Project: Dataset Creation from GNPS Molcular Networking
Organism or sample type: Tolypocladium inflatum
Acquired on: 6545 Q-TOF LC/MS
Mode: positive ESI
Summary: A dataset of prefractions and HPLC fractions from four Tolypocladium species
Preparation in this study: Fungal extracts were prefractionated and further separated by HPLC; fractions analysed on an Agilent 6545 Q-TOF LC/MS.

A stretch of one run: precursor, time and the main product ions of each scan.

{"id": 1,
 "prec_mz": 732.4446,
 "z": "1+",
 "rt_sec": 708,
 "mz_array": [57.073, 71.049, 89.059, 105.070, 105.107, 121.065, 140.999, 174.135, 184.075, 185.165, 204.084, 223.109, 229.101, 321.231, 329.158, 399.135, 404.186, 427.246, 650.296, 657.385],
 "intensity_array": [241, 78, 652, 1000, 67, 110, 40, 37, 185, 46, 47, 169, 95, 78, 33, 120, 87, 51, 69, 33]}

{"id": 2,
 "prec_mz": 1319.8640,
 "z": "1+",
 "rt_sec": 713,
 "mz_array": [511.552, 535.391, 637.368, 722.423, 791.504, 850.478, 851.493, 876.570, 961.616, 1080.685, 1081.682, 1082.688, 1083.689, 1089.665, 1090.672, 1202.753, 1203.758, 1204.763, 1301.856, 1302.855, 1303.872, 1319.874],
 "intensity_array": [43, 51, 42, 55, 56, 37, 37, 43, 141, 45, 136, 40, 48, 94, 117, 717, 506, 137, 69, 45, 68, 1000]}

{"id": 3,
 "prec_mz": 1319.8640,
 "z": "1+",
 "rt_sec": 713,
 "mz_array": [70.066, 296.199, 535.386, 536.391, 552.315, 637.370, 722.423, 723.423, 850.484, 876.558, 877.563, 961.610, 962.615, 963.562, 963.614, 964.575, 1080.680, 1081.684, 1202.756, 1203.759, 1204.763, 1205.758],
 "intensity_array": [155, 167, 230, 221, 187, 271, 449, 260, 229, 332, 258, 1000, 437, 129, 187, 100, 307, 301, 660, 469, 337, 116]}

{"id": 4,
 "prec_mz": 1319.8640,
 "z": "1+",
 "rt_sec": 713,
 "mz_array": [58.065, 211.145, 296.199, 297.200, 337.248, 424.257, 427.229, 450.333, 535.385, 536.392, 552.318, 553.322, 637.372, 638.372, 722.424, 723.427, 791.510, 876.556, 877.558, 961.607, 963.562, 1202.744],
 "intensity_array": [168, 241, 1000, 247, 321, 629, 266, 599, 792, 389, 707, 168, 709, 391, 887, 446, 184, 157, 133, 216, 207, 159]}

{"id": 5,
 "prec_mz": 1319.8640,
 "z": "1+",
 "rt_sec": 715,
 "mz_array": [535.382, 877.605, 961.624, 962.615, 963.627, 1080.671, 1081.665, 1089.655, 1091.659, 1202.691, 1202.751, 1203.750, 1204.740, 1297.463, 1299.185, 1301.848, 1302.826, 1304.834, 1319.867],
 "intensity_array": [69, 201, 354, 183, 38, 183, 172, 102, 109, 59, 322, 237, 87, 32, 23, 33, 54, 127, 1000]}

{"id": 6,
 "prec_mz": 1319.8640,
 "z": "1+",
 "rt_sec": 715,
 "mz_array": [427.229, 450.346, 524.316, 555.292, 637.359, 657.430, 722.421, 723.426, 791.509, 878.560, 911.424, 945.529, 961.612, 963.624, 964.609, 1071.616, 1080.672, 1082.668, 1185.542, 1202.752, 1203.754, 1204.743],
 "intensity_array": [771, 336, 433, 377, 285, 458, 755, 239, 266, 246, 227, 366, 1000, 241, 501, 216, 442, 286, 238, 403, 295, 754]}

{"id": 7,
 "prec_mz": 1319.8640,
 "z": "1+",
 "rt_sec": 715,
 "mz_array": [281.068, 296.196, 336.233, 407.246, 427.228, 450.330, 535.385, 552.315, 553.314, 637.364, 637.584, 638.362, 691.420, 722.429, 739.445, 795.734, 850.481, 852.474, 879.564, 1279.343, 1300.382, 1301.848],
 "intensity_array": [299, 747, 203, 297, 201, 347, 303, 487, 238, 1000, 163, 161, 220, 617, 142, 157, 323, 150, 356, 201, 126, 285]}

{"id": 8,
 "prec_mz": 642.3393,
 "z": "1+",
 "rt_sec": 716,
 "mz_array": [87.044, 123.038, 133.086, 157.085, 191.102, 210.117, 219.136, 269.100, 315.181, 329.187, 374.115, 389.156, 420.251, 523.315, 525.327, 547.388, 562.252, 569.393, 581.284, 624.325, 625.328, 642.343],
 "intensity_array": [66, 70, 132, 42, 26, 84, 29, 71, 46, 38, 68, 27, 27, 70, 42, 34, 45, 32, 54, 69, 67, 1000]}

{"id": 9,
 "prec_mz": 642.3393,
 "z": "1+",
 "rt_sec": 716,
 "mz_array": [89.058, 105.070, 106.071, 121.064, 131.083, 147.080, 153.126, 213.114, 233.174, 243.140, 250.164, 269.099, 269.326, 270.104, 271.119, 290.141, 325.154, 332.300, 373.177, 394.197, 531.264, 612.288],
 "intensity_array": [118, 1000, 162, 338, 189, 169, 185, 126, 225, 101, 98, 295, 47, 102, 339, 36, 120, 100, 56, 111, 32, 106]}

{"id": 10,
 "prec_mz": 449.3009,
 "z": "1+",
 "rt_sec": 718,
 "mz_array": [89.059, 134.033, 257.125, 296.120, 314.794, 319.223, 343.793, 371.162, 371.200, 374.817, 378.277, 393.210, 415.321, 418.295, 418.737, 449.303],
 "intensity_array": [47, 106, 75, 72, 24, 81, 96, 127, 9, 21, 33, 47, 48, 41, 26, 1000]}

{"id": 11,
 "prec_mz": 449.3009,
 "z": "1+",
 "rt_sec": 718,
 "mz_array": [118.919, 133.007, 142.940, 160.051, 184.176, 215.212, 230.869, 240.234, 241.128, 241.162, 271.080, 271.808, 331.174, 332.173, 368.960, 398.276, 449.301],
 "intensity_array": [501, 243, 333, 129, 486, 517, 362, 1000, 195, 471, 41, 337, 615, 124, 58, 158, 579]}

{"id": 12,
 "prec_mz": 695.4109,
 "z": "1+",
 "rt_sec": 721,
 "mz_array": [72.080, 86.096, 101.059, 118.124, 133.085, 221.137, 231.209, 240.194, 257.247, 267.166, 309.189, 348.228, 397.742, 406.001, 415.257, 488.344, 556.281, 575.839, 605.331, 664.078, 680.425, 695.412],
 "intensity_array": [36, 17, 19, 96, 27, 47, 15, 21, 16, 16, 21, 47, 12, 33, 26, 14, 31, 47, 22, 11, 20, 1000]}

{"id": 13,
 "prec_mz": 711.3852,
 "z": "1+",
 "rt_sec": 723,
 "mz_array": [133.084, 147.100, 171.137, 172.141, 208.109, 217.102, 396.248, 450.243, 561.267, 562.977, 586.864, 588.347, 588.419, 593.866, 594.369, 598.266, 602.437, 603.198, 693.389, 704.958, 708.814, 711.388],
 "intensity_array": [27, 95, 36, 103, 29, 61, 29, 76, 49, 81, 68, 98, 30, 28, 77, 38, 50, 32, 32, 25, 31, 1000]}

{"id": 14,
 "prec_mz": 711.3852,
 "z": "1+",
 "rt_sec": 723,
 "mz_array": [57.070, 72.083, 89.059, 114.102, 133.083, 174.132, 177.113, 212.201, 268.989, 306.214, 326.303, 373.144, 411.189, 423.191, 441.222, 441.317, 577.289, 638.363, 663.461, 679.419, 686.893, 693.410],
 "intensity_array": [122, 438, 1000, 423, 271, 329, 282, 70, 113, 441, 72, 136, 58, 385, 85, 114, 68, 120, 66, 246, 181, 95]}

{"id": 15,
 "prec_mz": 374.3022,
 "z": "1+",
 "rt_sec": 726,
 "mz_array": [77.911, 87.044, 89.059, 145.062, 199.149, 249.149, 263.180, 283.264, 326.184, 333.143, 359.188, 374.302],
 "intensity_array": [52, 46, 59, 31, 18, 21, 54, 58, 24, 33, 51, 1000]}

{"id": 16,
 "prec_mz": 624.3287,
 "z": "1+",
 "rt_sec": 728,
 "mz_array": [57.071, 89.059, 101.070, 133.086, 135.043, 177.107, 202.993, 213.221, 256.101, 298.313, 356.139, 371.247, 397.249, 473.818, 498.123, 498.909, 506.261, 510.392, 513.722, 533.764, 537.181, 624.332],
 "intensity_array": [177, 78, 351, 523, 117, 67, 333, 194, 59, 113, 138, 90, 81, 77, 100, 111, 68, 88, 133, 139, 71, 1000]}

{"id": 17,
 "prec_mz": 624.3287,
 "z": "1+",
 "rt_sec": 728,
 "mz_array": [81.069, 87.043, 114.963, 125.057, 137.047, 137.099, 138.035, 218.093, 254.109, 297.137, 331.217, 332.122, 340.353, 347.245, 363.097, 373.164, 374.172, 396.201, 405.188, 557.264, 606.320, 624.324],
 "intensity_array": [1000, 874, 218, 366, 638, 292, 397, 307, 398, 699, 245, 293, 434, 475, 550, 196, 188, 204, 351, 503, 420, 898]}

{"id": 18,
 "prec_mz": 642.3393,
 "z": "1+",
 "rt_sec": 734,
 "mz_array": [89.058, 111.118, 151.072, 171.140, 172.141, 174.127, 177.111, 200.127, 231.211, 253.108, 269.096, 276.708, 303.169, 358.858, 411.252, 484.245, 517.333, 523.330, 547.329, 589.010, 639.436, 642.338],
 "intensity_array": [8, 15, 57, 32, 83, 64, 20, 102, 96, 112, 116, 14, 22, 12, 30, 26, 42, 32, 8, 26, 30, 1000]}

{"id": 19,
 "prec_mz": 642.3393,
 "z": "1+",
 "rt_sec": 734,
 "mz_array": [58.066, 70.064, 73.027, 82.072, 84.045, 89.062, 107.047, 118.125, 173.144, 173.182, 183.146, 186.089, 209.125, 220.111, 271.118, 382.167, 406.211, 468.237, 519.754, 556.079, 595.285],
 "intensity_array": [1000, 375, 165, 506, 77, 473, 446, 110, 561, 15, 348, 360, 169, 263, 100, 205, 299, 79, 272, 96, 27]}

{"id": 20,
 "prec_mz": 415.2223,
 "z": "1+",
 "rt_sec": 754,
 "mz_array": [56.965, 57.071, 82.981, 91.054, 97.033, 97.969, 100.991, 101.040, 102.048, 105.071, 112.991, 119.086, 120.089, 131.001, 135.080, 139.079, 194.131, 247.172, 295.194, 296.199, 297.203, 335.254],
 "intensity_array": [31, 32, 31, 38, 46, 20, 23, 22, 24, 29, 151, 798, 99, 28, 29, 29, 43, 39, 1000, 227, 27, 38]}

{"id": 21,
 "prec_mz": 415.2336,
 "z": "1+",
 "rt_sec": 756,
 "mz_array": [55.055, 56.965, 67.052, 73.065, 82.980, 84.959, 91.054, 109.032, 111.031, 111.048, 112.993, 119.086, 120.088, 125.063, 137.062, 149.063, 151.080, 161.057, 165.096, 219.141, 295.194, 296.198],
 "intensity_array": [39, 61, 30, 22, 32, 25, 22, 49, 30, 23, 40, 532, 89, 22, 41, 25, 56, 23, 47, 26, 1000, 156]}

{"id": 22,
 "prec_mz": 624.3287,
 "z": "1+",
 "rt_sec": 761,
 "mz_array": [123.042, 133.086, 135.042, 136.049, 164.007, 235.094, 279.157, 459.265, 489.253, 545.997, 551.270, 607.328, 610.177, 619.343, 624.331],
 "intensity_array": [64, 11, 49, 11, 8, 11, 10, 8, 18, 9, 6, 14, 10, 11, 1000]}

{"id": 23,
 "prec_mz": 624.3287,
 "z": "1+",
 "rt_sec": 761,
 "mz_array": [57.071, 70.065, 71.086, 72.089, 87.044, 107.048, 123.042, 135.042, 136.044, 173.060, 234.080, 255.097, 290.111, 303.126, 311.293, 336.176, 489.300, 490.254, 506.265, 524.269, 578.348, 624.331],
 "intensity_array": [21, 40, 48, 18, 28, 65, 361, 1000, 78, 27, 33, 38, 46, 43, 27, 23, 18, 19, 20, 21, 20, 517]}

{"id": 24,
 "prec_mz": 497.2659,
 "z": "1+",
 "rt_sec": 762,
 "mz_array": [89.061, 98.986, 102.068, 107.051, 133.085, 177.111, 222.146, 261.835, 269.189, 353.261, 361.174, 370.243, 371.201, 394.216, 416.218, 462.286, 482.196, 483.357, 497.268],
 "intensity_array": [25, 29, 48, 8, 19, 21, 30, 40, 14, 12, 23, 12, 40, 14, 21, 9, 8, 10, 1000]}

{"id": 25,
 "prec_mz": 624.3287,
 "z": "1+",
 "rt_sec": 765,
 "mz_array": [59.051, 123.042, 133.088, 135.041, 136.044, 177.115, 270.279, 281.114, 341.246, 341.898, 413.228, 444.375, 466.226, 481.788, 493.204, 506.270, 570.279, 595.287, 607.319, 608.329, 624.331],
 "intensity_array": [19, 16, 35, 95, 23, 12, 38, 8, 11, 22, 23, 16, 22, 8, 25, 13, 17, 23, 18, 6, 1000]}

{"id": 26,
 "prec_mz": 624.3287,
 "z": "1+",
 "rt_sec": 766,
 "mz_array": [87.043, 121.026, 123.042, 124.043, 127.055, 135.041, 136.046, 172.048, 253.105, 290.110, 291.118, 303.121, 304.125, 305.134, 305.211, 355.150, 357.163, 384.151, 506.269, 507.267, 606.321, 624.330],
 "intensity_array": [78, 53, 385, 28, 28, 1000, 141, 29, 152, 55, 47, 61, 90, 53, 42, 29, 39, 28, 67, 31, 38, 680]}

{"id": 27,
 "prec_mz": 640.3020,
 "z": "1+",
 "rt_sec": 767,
 "mz_array": [133.086, 171.138, 175.094, 253.156, 268.265, 417.313, 521.368, 547.329, 581.286, 610.344, 640.305],
 "intensity_array": [13, 16, 9, 36, 14, 29, 14, 11, 11, 11, 1000]}

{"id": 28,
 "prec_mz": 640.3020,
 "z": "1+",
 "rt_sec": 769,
 "mz_array": [89.059, 111.115, 131.071, 133.084, 183.216, 217.111, 477.304, 526.297, 529.224, 546.386, 553.427, 561.254, 569.326, 573.139, 582.980, 592.369, 596.082, 606.420, 622.527, 625.453, 640.303],
 "intensity_array": [19, 54, 50, 125, 91, 8, 88, 23, 22, 17, 39, 20, 39, 18, 14, 62, 31, 35, 34, 29, 1000]}

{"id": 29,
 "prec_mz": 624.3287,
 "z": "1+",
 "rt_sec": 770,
 "mz_array": [123.042, 135.041, 149.058, 172.050, 239.163, 253.101, 253.182, 255.098, 304.125, 312.291, 356.158, 394.326, 448.543, 507.265, 526.292, 534.356, 543.285, 567.245, 569.313, 606.319, 607.317, 624.325],
 "intensity_array": [637, 1000, 132, 63, 26, 576, 54, 83, 33, 41, 68, 45, 35, 45, 84, 50, 90, 34, 137, 46, 129, 540]}

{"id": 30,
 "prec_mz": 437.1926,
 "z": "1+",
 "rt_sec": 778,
 "mz_array": [57.070, 89.059, 98.986, 156.980, 178.088, 202.049, 211.149, 234.994, 248.238, 251.143, 321.130, 394.444, 437.191],
 "intensity_array": [239, 325, 381, 304, 405, 502, 265, 201, 381, 452, 374, 53, 1000]}

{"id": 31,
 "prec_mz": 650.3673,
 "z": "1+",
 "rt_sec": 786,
 "mz_array": [87.043, 125.037, 133.085, 169.050, 265.167, 337.214, 346.236, 369.173, 393.214, 398.248, 427.130, 437.317, 442.492, 530.284, 570.308, 592.320, 632.359, 633.366, 635.382, 636.385, 641.447, 650.360],
 "intensity_array": [669, 395, 704, 313, 169, 156, 258, 154, 313, 402, 191, 186, 154, 133, 219, 219, 276, 359, 1000, 203, 198, 303]}

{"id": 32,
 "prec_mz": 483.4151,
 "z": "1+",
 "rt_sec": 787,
 "mz_array": [57.071, 60.056, 112.991, 130.924, 130.947, 148.111, 227.986, 235.820, 292.806],
 "intensity_array": [1000, 603, 314, 306, 32, 274, 550, 379, 85]}

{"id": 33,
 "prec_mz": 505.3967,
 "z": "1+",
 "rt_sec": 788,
 "mz_array": [103.086, 117.089, 171.137, 225.148, 240.232, 241.242, 266.170, 296.180, 418.166, 429.175, 505.396],
 "intensity_array": [124, 57, 156, 38, 268, 91, 213, 23, 70, 70, 1000]}

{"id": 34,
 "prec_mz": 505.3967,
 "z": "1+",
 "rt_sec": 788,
 "mz_array": [57.071, 58.073, 72.045, 89.062, 101.095, 103.038, 171.140, 175.128, 240.234, 240.281, 241.236, 429.167, 451.212, 463.333, 489.280],
 "intensity_array": [342, 329, 1000, 13, 50, 309, 193, 356, 589, 39, 193, 79, 17, 31, 157]}

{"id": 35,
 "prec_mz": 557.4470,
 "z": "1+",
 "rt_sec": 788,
 "mz_array": [89.062, 90.065, 90.075, 117.091, 133.084, 135.100, 155.100, 171.104, 195.125, 240.270, 424.285, 491.244, 501.218, 543.241, 557.444],
 "intensity_array": [66, 123, 39, 112, 31, 190, 95, 89, 135, 97, 18, 102, 44, 102, 1000]}

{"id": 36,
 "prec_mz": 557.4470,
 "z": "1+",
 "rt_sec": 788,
 "mz_array": [134.097, 158.106, 182.098, 198.125, 232.058, 275.152, 276.157, 303.157, 407.680, 440.317, 541.416, 541.709, 542.418, 543.419, 557.440],
 "intensity_array": [353, 203, 243, 150, 457, 389, 687, 141, 238, 120, 1000, 51, 813, 572, 409]}

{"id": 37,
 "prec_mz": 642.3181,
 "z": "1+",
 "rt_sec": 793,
 "mz_array": [73.066, 80.055, 87.044, 89.056, 119.048, 133.085, 435.355, 489.665, 500.390, 507.093, 562.270, 598.191, 601.305],
 "intensity_array": [275, 355, 1000, 36, 94, 156, 393, 247, 117, 248, 114, 268, 25]}

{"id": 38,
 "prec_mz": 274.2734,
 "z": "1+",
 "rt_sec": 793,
 "mz_array": [58.074, 72.080, 85.065, 98.961, 119.085, 159.082, 161.132, 215.178, 222.110, 256.264, 257.224, 259.115, 274.277],
 "intensity_array": [482, 583, 735, 322, 670, 591, 354, 212, 380, 521, 185, 219, 1000]}

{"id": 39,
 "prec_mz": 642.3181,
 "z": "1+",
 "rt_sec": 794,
 "mz_array": [73.063, 133.084, 139.074, 174.127, 177.110, 179.142, 221.135, 237.225, 251.122, 309.194, 313.309, 495.170, 529.266, 547.336, 551.308, 564.352, 585.339, 627.472, 642.319],
 "intensity_array": [110, 171, 48, 75, 132, 57, 96, 89, 94, 47, 93, 27, 5, 70, 57, 24, 8, 38, 1000]}

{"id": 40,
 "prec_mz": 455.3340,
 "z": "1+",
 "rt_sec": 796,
 "mz_array": [86.095, 106.071, 119.085, 169.084, 169.145, 224.200, 225.137, 230.189, 257.112, 262.814],
 "intensity_array": [691, 396, 500, 1000, 18, 75, 105, 552, 105, 107]}

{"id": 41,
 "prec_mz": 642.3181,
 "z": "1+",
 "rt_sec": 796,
 "mz_array": [89.068, 113.105, 117.092, 177.110, 199.124, 263.144, 397.167, 440.254, 519.259, 569.091, 600.116, 642.316],
 "intensity_array": [17, 161, 139, 127, 23, 143, 107, 14, 55, 19, 68, 1000]}

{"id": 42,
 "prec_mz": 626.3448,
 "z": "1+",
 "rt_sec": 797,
 "mz_array": [115.084, 117.090, 125.130, 133.087, 177.110, 192.068, 203.141, 222.141, 253.103, 254.266, 256.113, 356.912, 416.255, 517.984, 523.416, 540.120, 564.368, 610.102, 610.331, 611.366, 612.482, 626.343],
 "intensity_array": [33, 80, 37, 29, 53, 38, 19, 66, 60, 25, 17, 43, 23, 17, 21, 30, 21, 24, 24, 37, 17, 1000]}

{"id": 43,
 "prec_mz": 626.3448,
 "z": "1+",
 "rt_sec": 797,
 "mz_array": [82.034, 89.059, 95.059, 107.046, 115.088, 131.078, 134.088, 136.043, 137.047, 223.126, 253.103, 254.102, 293.126, 333.293, 353.283, 439.191, 506.257, 507.262, 570.260, 608.328, 610.343, 626.345],
 "intensity_array": [112, 520, 107, 109, 110, 121, 120, 184, 117, 99, 1000, 89, 114, 135, 81, 92, 106, 151, 97, 95, 91, 303]}

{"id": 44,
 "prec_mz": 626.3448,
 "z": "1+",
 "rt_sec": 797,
 "mz_array": [83.075, 136.047, 170.091, 172.097, 172.154, 194.163, 208.103, 223.078, 229.120, 250.162, 253.100, 254.107, 511.300],
 "intensity_array": [618, 256, 520, 1000, 23, 209, 52, 290, 214, 131, 284, 108, 62]}

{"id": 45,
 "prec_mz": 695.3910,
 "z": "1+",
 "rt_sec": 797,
 "mz_array": [89.057, 109.100, 166.099, 177.109, 251.171, 254.213, 381.297, 388.282, 481.826, 505.331, 556.365, 572.850, 579.358, 583.292, 601.506, 614.291, 619.288, 622.357, 633.549, 637.374, 677.643, 695.386],
 "intensity_array": [369, 295, 367, 366, 138, 73, 151, 106, 133, 57, 40, 273, 94, 199, 87, 170, 157, 113, 70, 145, 134, 1000]}

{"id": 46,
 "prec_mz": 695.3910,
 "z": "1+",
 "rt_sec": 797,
 "mz_array": [59.051, 70.065, 73.026, 89.059, 118.119, 135.087, 174.126, 197.077, 223.180, 242.145, 279.955, 420.976, 552.355, 556.388, 580.908, 597.352],
 "intensity_array": [712, 266, 142, 1000, 249, 155, 354, 367, 618, 854, 203, 154, 384, 220, 255, 45]}

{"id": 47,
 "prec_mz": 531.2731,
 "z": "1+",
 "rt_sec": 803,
 "mz_array": [87.045, 103.040, 111.045, 117.054, 119.086, 120.089, 129.054, 133.064, 133.085, 134.068, 135.081, 177.093, 183.114, 201.126, 218.125, 236.147, 296.294, 531.273],
 "intensity_array": [19, 18, 20, 18, 1000, 132, 14, 109, 13, 16, 14, 22, 16, 17, 17, 11, 14, 31]}

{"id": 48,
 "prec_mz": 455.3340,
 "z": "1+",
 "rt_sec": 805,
 "mz_array": [89.059, 129.932, 183.098, 189.827, 217.132, 251.204, 369.293, 428.067, 437.406, 455.335],
 "intensity_array": [18, 34, 30, 28, 9, 9, 22, 6, 7, 1000]}

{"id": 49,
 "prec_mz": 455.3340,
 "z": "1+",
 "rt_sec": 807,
 "mz_array": [71.086, 103.077, 199.165, 218.053, 227.142, 325.170, 330.202, 330.980, 397.302, 413.054, 413.305, 455.334],
 "intensity_array": [79, 348, 91, 184, 102, 39, 118, 80, 90, 229, 236, 1000]}

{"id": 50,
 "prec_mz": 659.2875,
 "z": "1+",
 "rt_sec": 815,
 "mz_array": [659.287],
 "intensity_array": [1000]}

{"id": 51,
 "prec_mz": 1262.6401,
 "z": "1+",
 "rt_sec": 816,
 "mz_array": [626.213, 626.346, 627.348, 628.356, 630.074, 630.352, 659.285, 659.439, 660.291, 660.901, 661.293, 661.339, 662.748, 702.287, 854.211, 1096.120, 1138.495, 1200.810, 1216.670, 1219.910, 1243.399, 1262.638],
 "intensity_array": [27, 1000, 434, 90, 34, 31, 826, 25, 151, 30, 16, 33, 37, 32, 31, 31, 33, 42, 57, 27, 28, 935]}

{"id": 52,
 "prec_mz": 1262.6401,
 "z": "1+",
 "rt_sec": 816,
 "mz_array": [83.049, 113.034, 253.107, 625.137, 626.346, 626.432, 627.155, 627.347, 627.480, 628.130, 628.345, 628.696, 659.288, 660.289, 661.111, 661.298, 661.616, 662.045, 662.519, 701.271, 996.584],
 "intensity_array": [63, 23, 86, 24, 1000, 13, 11, 344, 16, 12, 211, 15, 814, 381, 10, 162, 12, 11, 16, 28, 17]}

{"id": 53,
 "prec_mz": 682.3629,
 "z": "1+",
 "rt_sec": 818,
 "mz_array": [99.080, 133.085, 146.068, 214.114, 309.190, 348.886, 358.141, 398.234, 498.459, 525.180, 526.194, 554.318, 562.341, 572.516, 581.240, 582.248, 585.712, 637.305, 638.310, 639.307, 640.314, 682.365],
 "intensity_array": [94, 267, 118, 31, 53, 42, 51, 47, 43, 135, 61, 95, 58, 35, 85, 87, 102, 1000, 379, 176, 188, 718]}

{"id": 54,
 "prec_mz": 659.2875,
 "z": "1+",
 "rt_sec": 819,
 "mz_array": [57.070, 77.006, 83.087, 86.096, 129.063, 174.125, 193.087, 219.173, 238.135, 278.815],
 "intensity_array": [31, 722, 1000, 103, 203, 144, 192, 270, 301, 380]}

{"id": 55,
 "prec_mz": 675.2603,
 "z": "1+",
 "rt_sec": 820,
 "mz_array": [259.168, 308.719, 396.228, 449.315, 498.447, 558.842, 561.278, 608.111, 637.292, 675.254],
 "intensity_array": [153, 85, 254, 131, 109, 226, 475, 198, 396, 1000]}

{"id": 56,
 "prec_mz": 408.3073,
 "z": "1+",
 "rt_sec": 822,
 "mz_array": [57.070, 67.004, 81.019, 89.059, 94.026, 95.033, 108.042, 108.063, 109.045, 122.057, 135.079, 135.118, 136.075, 192.137, 201.130, 252.969, 263.836, 290.041, 342.131],
 "intensity_array": [92, 80, 1000, 80, 46, 178, 171, 15, 119, 85, 74, 45, 37, 130, 112, 46, 43, 20, 15]}

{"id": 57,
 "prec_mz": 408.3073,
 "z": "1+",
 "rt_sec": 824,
 "mz_array": [81.020, 89.059, 94.026, 95.034, 127.093, 141.015, 164.104, 177.113, 178.120, 179.126, 191.105, 195.120, 215.178, 222.178, 248.161, 250.177, 260.917, 266.172, 309.220, 321.206, 324.193, 393.292],
 "intensity_array": [1000, 176, 369, 232, 219, 136, 407, 252, 201, 254, 484, 126, 228, 224, 367, 697, 110, 421, 143, 266, 127, 171]}

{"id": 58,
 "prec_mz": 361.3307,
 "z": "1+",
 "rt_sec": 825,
 "mz_array": [60.047, 70.067, 71.086, 89.060, 91.056, 93.071, 105.071, 173.080, 185.077, 197.124, 235.107, 236.114, 303.121, 322.197],
 "intensity_array": [803, 501, 813, 1000, 145, 493, 930, 547, 21, 55, 742, 219, 274, 263]}

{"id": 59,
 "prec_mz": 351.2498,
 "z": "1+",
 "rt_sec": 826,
 "mz_array": [111.115, 124.085, 181.082, 257.081, 267.157, 270.096, 288.200, 295.128, 304.308, 351.252],
 "intensity_array": [158, 143, 530, 165, 292, 341, 77, 163, 74, 1000]}

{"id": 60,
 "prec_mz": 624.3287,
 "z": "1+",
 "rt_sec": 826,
 "mz_array": [89.059, 113.130, 115.075, 174.127, 213.113, 213.203, 270.278, 284.190, 322.304, 335.229, 335.277, 409.275, 463.265, 537.721, 580.416, 590.151, 624.333],
 "intensity_array": [85, 174, 132, 186, 73, 23, 28, 163, 70, 156, 11, 74, 126, 92, 162, 28, 1000]}

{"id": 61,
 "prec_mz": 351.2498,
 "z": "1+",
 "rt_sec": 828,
 "mz_array": [90.976, 126.075, 142.158, 158.994, 177.115, 214.171, 267.000, 270.193, 307.207, 311.163, 325.172, 333.206, 336.163, 351.254],
 "intensity_array": [403, 405, 741, 245, 226, 121, 663, 205, 677, 702, 315, 140, 318, 1000]}

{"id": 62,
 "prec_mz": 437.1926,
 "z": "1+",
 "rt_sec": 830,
 "mz_array": [58.066, 79.052, 84.080, 93.068, 107.085, 149.134, 151.075, 173.132, 185.097, 199.095, 301.168, 384.224, 396.187, 437.196],
 "intensity_array": [661, 143, 1000, 531, 30, 119, 612, 590, 483, 448, 985, 481, 248, 482]}

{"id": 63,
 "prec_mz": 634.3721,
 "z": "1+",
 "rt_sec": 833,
 "mz_array": [133.087, 177.115, 191.093, 232.089, 285.126, 315.161, 339.816, 354.301, 453.357, 517.108, 517.371, 576.340, 581.244, 581.521, 581.588, 582.468, 594.362, 594.387, 616.364, 617.363, 618.380, 634.374],
 "intensity_array": [148, 72, 59, 716, 113, 192, 33, 54, 88, 47, 182, 538, 542, 45, 45, 71, 55, 67, 594, 367, 37, 1000]}
